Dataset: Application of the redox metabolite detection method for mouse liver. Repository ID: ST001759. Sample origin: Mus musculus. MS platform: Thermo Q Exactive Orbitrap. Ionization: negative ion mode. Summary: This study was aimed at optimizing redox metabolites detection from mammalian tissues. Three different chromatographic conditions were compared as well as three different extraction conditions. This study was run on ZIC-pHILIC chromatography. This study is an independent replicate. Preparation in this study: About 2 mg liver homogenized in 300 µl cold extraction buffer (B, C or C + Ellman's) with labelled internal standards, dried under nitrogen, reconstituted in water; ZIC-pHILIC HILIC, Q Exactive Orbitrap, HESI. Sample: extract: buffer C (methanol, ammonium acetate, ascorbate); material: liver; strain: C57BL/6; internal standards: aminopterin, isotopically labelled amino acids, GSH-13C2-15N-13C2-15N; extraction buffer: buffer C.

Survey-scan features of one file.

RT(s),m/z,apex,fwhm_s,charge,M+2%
665,139.076,2.1e4,11,-,-
666,503.992,3.1e4,13,-,-
666,481.050,2.4e4,14,-,-
667,282.085,1.2e5,13,-,-
667,460.028,7.4e4,13,-,-
667,570.074,6.9e4,12,1,-
667,406.015,6.0e4,13,-,-
667,592.056,4.6e4,12,1,-
667,388.966,3.4e4,25,-,-
667,221.182,3.1e4,8,-,-
667,182.010,3.0e4,158,-,-
667,536.068,2.9e4,12,-,-
667,93.018,2.5e4,24,-,-
667,579.988,2.4e4,13,-,-
667,223.134,2.1e4,27,-,-
668,482.010,9.0e4,12,-,-
669,725.113,6.5e4,13,-,-
669,286.060,5.0e4,10,-,-
669,332.063,3.8e4,7,-,-
669,392.037,3.5e4,11,-,-
669,254.989,2.9e4,34,-,-
669,134.018,2.2e4,24,-,-
669,105.056,2.1e4,26,-,-
671,393.008,7.9e4,18,1,-
671,764.056,3.8e4,13,-,-
671,298.047,3.1e4,16,-,-
671,418.009,3.0e4,12,-,-
671,465.151,2.9e4,12,-,-
671,747.095,2.9e4,9,-,-
671,440.028,2.7e4,14,-,-
671,385.037,2.4e4,12,-,-
671,108.046,2.3e4,31,-,-
673,622.083,9.8e4,10,-,-
673,289.115,5.3e4,11,-,-
673,310.008,4.9e4,8,-,-
673,644.065,3.4e4,9,-,-
674,357.000,1.1e5,13,-,-
674,199.001,1.1e5,15,-,-
674,199.098,3.0e4,114,-,-
674,476.959,2.5e4,9,-,-
674,362.075,2.2e4,7,-,-
676,467.045,9.1e4,12,-,-
676,620.023,5.6e4,12,1,-
676,154.975,3.8e4,15,-,-
676,116.983,3.3e4,20,-,-
676,269.091,3.2e4,11,-,-
676,138.980,2.7e4,11,-,-
676,445.016,2.5e4,11,-,-
676,309.174,2.5e4,23,-,-
676,350.989,2.4e4,31,-,-
676,125.061,2.3e4,9,-,-
676,220.983,2.2e4,11,-,-
677,378.982,9.2e4,14,-,-
677,489.027,2.6e4,16,-,-
678,519.052,1.0e5,10,1,-
678,349.055,9.7e4,19,-,-
678,96.977,9.1e4,22,-,-
678,118.999,8.6e4,18,-,-
678,160.962,6.5e4,15,-,-
678,337.000,3.2e4,15,-,-
678,541.034,3.0e4,10,-,-
678,337.044,2.4e4,14,-,-
678,685.115,2.3e4,8,-,-
678,197.155,2.1e4,20,-,-
678,481.000,2.1e4,9,-,-
680,447.063,4.5e4,14,-,-
680,212.955,4.0e4,15,-,-
680,224.083,3.9e4,38,-,-
680,429.088,3.7e4,11,-,-
680,206.968,3.2e4,24,-,-
680,304.061,2.6e4,15,-,-
680,372.041,2.3e4,12,-,-
682,289.068,1.1e5,11,-,-
682,271.057,5.8e4,10,-,-
682,744.085,4.4e4,22,-,-
682,666.220,4.1e4,23,-,-
682,654.161,3.9e4,13,-,-
682,152.035,3.4e4,114,-,-
682,254.698,3.0e4,15,-,-
682,385.063,2.8e4,12,-,-
682,441.181,2.6e4,10,-,-
682,368.056,2.5e4,11,-,-
682,137.987,2.3e4,13,-,-
682,198.918,2.3e4,24,-,-
682,267.289,2.2e4,13,-,-
682,206.031,2.1e4,13,-,-
685,268.050,1.3e5,11,-,-
685,326.074,9.7e4,12,2,-
685,332.031,9.0e4,18,-,-
685,278.529,6.8e4,7,-,-
685,168.981,5.7e4,18,-,-
685,149.009,4.1e4,31,-,-
685,114.056,2.6e4,53,-,-
686,665.217,1.5e5,25,-,-
686,653.158,1.4e5,12,-,-
686,394.966,6.8e4,18,-,-
686,546.075,4.9e4,12,2,-
686,580.048,4.4e4,30,-,-
687,356.388,1.1e5,15,3,-
687,371.539,8.3e4,13,-,-
687,200.986,4.6e4,37,-,-
687,241.060,3.5e4,7,-,-
687,223.134,3.3e4,4,-,-
687,154.062,3.0e4,24,-,-
687,254.015,2.7e4,17,-,-
687,127.999,2.7e4,15,-,-
687,264.908,2.5e4,18,-,-
687,174.955,2.3e4,18,-,-
687,250.948,2.2e4,21,-,-
687,380.048,2.2e4,11,-,-
688,267.038,5.4e4,9,-,-
688,357.055,2.1e4,11,-,-
689,367.052,1.7e5,12,-,-
689,78.959,1.4e5,9,-,-
689,190.036,1.3e5,15,-,-
689,145.014,9.7e4,35,-,-
689,286.061,7.8e4,4,-,-
689,371.084,4.1e4,5,-,-
689,174.017,3.8e4,53,-,-
689,332.533,3.4e4,11,-,-
689,221.182,3.0e4,9,-,-
689,290.088,2.4e4,9,-,-
689,130.023,2.3e4,35,-,-
689,170.997,2.2e4,13,-,-
690,290.100,2.6e4,14,-,-
691,665.071,8.6e4,17,-,-
691,158.944,8.2e4,28,-,-
691,309.088,7.9e4,13,1,-
691,224.916,6.3e4,24,-,-
691,162.960,5.6e4,18,-,-
691,105.936,4.1e4,37,-,-
691,103.999,3.6e4,48,-,-
691,93.019,3.6e4,26,-,-
691,260.892,3.1e4,25,-,-
691,203.056,3.0e4,24,-,-
691,123.009,2.9e4,74,-,-
691,262.907,2.4e4,18,-,-
693,140.978,7.2e4,24,-,-
693,122.968,6.6e4,31,-,-
693,192.920,6.2e4,24,-,-
693,228.932,4.9e4,22,-,-
693,204.913,3.1e4,22,-,-
693,173.958,2.9e4,28,-,-
693,188.020,2.7e4,20,-,-
693,338.067,2.5e4,14,-,-
693,180.958,2.4e4,15,-,-
693,196.929,2.3e4,26,-,-
694,222.915,7.6e4,19,-,-
695,188.939,6.2e4,24,-,-
695,206.950,4.8e4,22,-,-
695,253.002,4.4e4,4,-,-
695,258.891,4.1e4,13,-,-
695,136.950,3.0e4,24,-,-
695,103.004,2.9e4,28,-,-
695,288.084,2.8e4,21,-,-
695,140.966,2.5e4,31,-,-
695,176.942,2.4e4,18,-,-
695,294.904,2.3e4,10,-,-
695,340.125,2.3e4,4,-,-
698,287.953,9.5e4,12,-,-
698,150.963,4.0e4,11,-,-
698,216.934,3.7e4,13,-,-
698,290.947,3.1e4,8,-,-
698,93.018,2.9e4,18,-,-
698,184.968,2.8e4,28,-,-
698,252.911,2.2e4,7,-,-
698,223.134,2.1e4,12,-,-
699,289.949,3.8e4,14,-,-
699,340.931,3.0e4,11,-,-
700,78.959,1.5e5,18,-,-
700,265.020,1.5e5,7,-,-
700,166.975,1.2e5,13,-,-
700,270.939,1.1e5,13,-,-
700,110.970,7.7e4,11,-,-
700,366.928,5.8e4,12,1,-
700,209.976,5.7e4,18,-,-
700,200.965,5.0e4,11,-,-
700,281.015,3.6e4,7,-,-
700,236.024,3.3e4,9,-,-
700,126.020,2.7e4,46,-,-
701,278.016,2.2e4,14,-,-
702,313.004,1.4e5,26,1,-
702,96.977,9.3e4,39,-,-
702,204.999,9.2e4,15,-,-
702,216.981,4.4e4,20,-,-
702,693.062,4.0e4,7,-,-
702,220.147,3.3e4,12,-,-
702,269.943,3.3e4,12,-,-
702,373.039,3.3e4,11,-,-
702,138.988,3.2e4,11,-,-
702,348.917,3.1e4,11,-,-
702,239.140,3.1e4,24,-,-
702,275.089,3.1e4,11,-,-
702,116.983,2.7e4,22,-,-
702,298.024,2.5e4,8,-,-
703,588.076,7.1e4,12,1,-
703,677.095,6.8e4,24,1,-
704,671.078,6.8e4,20,1,-
704,390.982,6.2e4,13,-,-
704,168.964,5.8e4,20,-,-
704,138.971,5.4e4,18,-,-
704,244.952,3.8e4,7,-,-
704,166.044,3.2e4,46,-,-
704,312.008,3.2e4,28,-,-
704,225.186,2.3e4,10,-,-
704,74.025,2.2e4,11,-,-
704,246.062,2.1e4,11,-,-
706,652.101,4.6e4,15,1,-
706,127.004,2.8e4,66,-,-
706,70.350,2.6e4,18,-,-
706,293.534,2.4e4,14,-,-
706,162.093,2.1e4,15,-,-
706,70.349,2.1e4,20,-,-
708,649.095,1.2e5,16,1,-
708,278.034,8.3e4,11,-,-
708,669.062,6.3e4,15,-,-
708,641.111,4.8e4,11,2,-
708,273.002,4.1e4,13,-,-
708,690.098,2.8e4,13,2,-
708,460.077,2.7e4,11,-,-
709,304.061,1.1e5,13,-,-
709,272.089,8.8e4,11,-,-
709,152.535,8.1e4,13,-,-
709,333.029,7.5e4,15,2,-
709,86.025,3.0e4,20,-,-
709,307.080,2.8e4,22,-,-
709,617.154,2.7e4,9,-,-
709,966.211,2.5e4,9,-,-
710,261.073,8.8e4,13,-,-
710,338.049,5.0e4,14,-,-
710,229.047,3.0e4,15,-,-
710,296.064,2.1e4,10,-,-
711,667.067,1.4e5,17,1,-
711,247.057,7.4e4,14,-,-
711,611.095,7.3e4,13,1,-
711,203.043,4.8e4,9,-,-
711,252.915,4.1e4,11,-,-
711,305.051,3.5e4,10,-,-
711,733.095,3.4e4,13,-,-
711,109.041,3.3e4,88,-,-
711,213.143,3.1e4,77,-,-
711,219.015,3.0e4,11,-,-
711,682.113,2.7e4,15,-,-
711,693.105,2.7e4,13,1,-
711,630.120,2.4e4,13,2,-
711,211.134,2.2e4,59,-,-
711,90.028,2.2e4,26,-,-
711,308.073,2.1e4,18,-,-
712,657.107,2.4e4,15,-,-
712,670.065,2.3e4,15,-,-
713,554.125,1.2e5,13,-,-
713,753.086,8.4e4,20,1,-
713,732.101,6.2e4,18,-,-
713,98.956,6.0e4,18,-,-
713,174.938,4.7e4,13,-,-
713,747.069,3.4e4,15,-,-
713,94.030,2.5e4,39,-,-
713,851.056,2.3e4,13,-,-
713,159.103,2.3e4,22,-,-
713,141.019,2.2e4,22,-,-
715,216.910,1.4e5,13,-,-
715,334.027,3.6e4,13,2,-
715,276.558,3.5e4,6,-,-
715,775.066,3.5e4,22,-,-
715,194.928,3.4e4,11,-,-
715,769.055,3.1e4,20,-,-
715,829.070,2.9e4,13,-,-
715,293.052,2.7e4,11,-,-
715,113.036,2.2e4,20,-,-
716,365.037,1.5e5,12,1,-
716,555.128,3.3e4,9,-,-
717,173.009,2.0e5,15,-,-
717,158.935,7.6e4,20,-,-
717,367.052,5.8e4,8,-,-
717,189.041,5.3e4,15,-,-
717,442.018,4.6e4,18,-,-
717,372.971,4.2e4,9,-,-
717,152.918,3.9e4,18,-,-
717,216.919,3.7e4,13,-,-
717,621.040,3.6e4,13,-,-
717,192.910,3.3e4,13,-,-
717,728.066,2.1e4,11,-,-
719,294.994,7.0e4,9,-,-
719,254.991,5.7e4,13,-,-
720,363.528,2.9e4,9,-,-
720,130.023,2.6e4,31,-,-
720,296.999,2.3e4,13,-,-
720,117.056,2.2e4,37,-,-
720,133.066,2.2e4,31,-,-
722,205.036,1.2e5,15,-,-
722,157.014,6.7e4,13,-,-
722,224.906,3.6e4,21,-,-
722,93.018,2.5e4,15,-,-
722,233.191,2.2e4,6,-,-
726,286.060,2.7e4,10,-,-
726,360.971,2.7e4,22,-,-
726,131.071,2.6e4,94,-,-
726,196.929,2.4e4,24,-,-
726,163.113,2.2e4,83,-,-
728,338.989,1.1e5,23,1,-
728,258.921,4.6e4,150,-,-
728,535.084,3.4e4,6,2,-
728,145.124,3.0e4,169,-,-
728,141.056,2.3e4,13,-,-
731,152.927,4.4e4,70,-,-
731,235.046,4.3e4,17,-,-
731,254.015,3.5e4,7,-,-
731,140.035,2.5e4,147,-,-
731,213.143,2.3e4,50,-,-
732,297.883,3.5e4,20,-,-
732,660.015,2.7e4,14,-,-
733,604.071,1.5e5,14,1,-
733,638.033,1.2e5,13,1,-
733,96.977,8.7e4,18,-,-
733,153.997,7.5e4,46,-,-
733,93.019,3.6e4,15,-,-
734,318.512,9.4e4,14,2,-
735,484.049,9.8e4,10,1,-
735,216.929,2.3e4,31,-,-
736,506.031,2.9e4,11,-,-
736,626.055,2.6e4,14,-,-
737,295.885,4.2e4,22,-,-
737,313.931,3.9e4,26,-,-
737,301.532,3.8e4,11,-,-
737,154.062,2.2e4,57,-,-
737,260.892,2.1e4,21,-,-
739,118.952,5.2e4,77,-,-
739,640.143,2.1e4,9,-,-
741,93.019,3.1e4,18,-,-
741,234.158,2.2e4,10,-,-
741,169.098,2.2e4,37,-,-
743,369.000,2.5e4,20,-,-
744,158.944,6.8e4,109,-,-
744,235.954,2.9e4,11,-,-
744,168.013,2.4e4,28,-,-
744,96.985,2.2e4,57,-,-
744,346.846,2.1e4,27,-,-
744,266.151,2.1e4,16,-,-
746,100.986,1.9e5,229,-,-
746,625.189,3.1e4,8,-,-
748,264.908,3.5e4,50,-,-
750,224.916,9.1e4,64,-,-
750,192.920,5.3e4,112,-,-
750,264.952,2.2e4,7,-,-
752,298.914,2.9e4,35,-,-
752,340.204,2.7e4,45,-,-
752,220.936,2.6e4,19,-,-
752,223.134,2.5e4,12,-,-
752,74.025,2.1e4,39,-,-
757,174.955,3.9e4,146,-,-
757,238.889,2.6e4,36,-,-
759,304.061,1.8e5,14,-,-
759,232.925,8.7e4,131,-,-
759,116.983,3.8e4,15,-,-
759,312.172,3.5e4,39,-,-
761,326.043,3.4e4,11,-,-
761,348.025,2.3e4,13,-,-
763,251.016,4.5e4,35,-,-
763,280.874,3.1e4,53,-,-
763,188.020,2.2e4,70,-,-
766,136.962,3.6e4,103,-,-
766,151.077,2.3e4,83,-,-
766,238.870,2.3e4,15,3,-
766,197.958,2.1e4,125,-,-
768,154.948,1.6e5,150,-,-
768,185.118,3.1e4,282,-,-
768,579.028,2.6e4,16,-,-
768,127.999,2.4e4,64,-,-
768,155.947,2.2e4,53,-,-
768,130.051,2.1e4,101,-,-
770,240.871,3.6e4,19,-,-
770,108.046,2.2e4,15,-,-
770,141.056,2.2e4,42,-,-
770,211.134,2.1e4,57,-,-
772,76.970,1.9e5,160,-,-
772,140.978,1.1e5,64,-,-
772,285.155,7.2e4,15,1,-
772,173.958,5.7e4,147,-,-
772,93.019,3.3e4,15,-,-
772,205.051,2.4e4,18,-,-
772,254.221,2.2e4,27,-,-
772,162.093,2.2e4,9,-,-
772,216.060,2.1e4,11,-,-
773,394.966,4.0e4,11,-,-
773,336.995,2.4e4,19,-,-
774,189.004,1.4e5,13,-,-
774,171.075,4.4e4,18,-,-
774,174.017,2.6e4,59,-,-
774,271.022,2.6e4,13,-,-
774,237.871,2.5e4,21,-,-
777,349.042,3.3e4,15,-,-
777,176.942,3.1e4,120,-,-
777,376.987,2.8e4,20,-,-
777,165.997,2.3e4,39,-,-
779,168.013,2.8e4,57,-,-
781,90.028,2.4e4,83,-,-
781,133.066,2.3e4,68,-,-
783,163.113,2.1e4,13,-,-
790,258.891,4.1e4,21,-,-
790,213.143,2.4e4,13,-,-
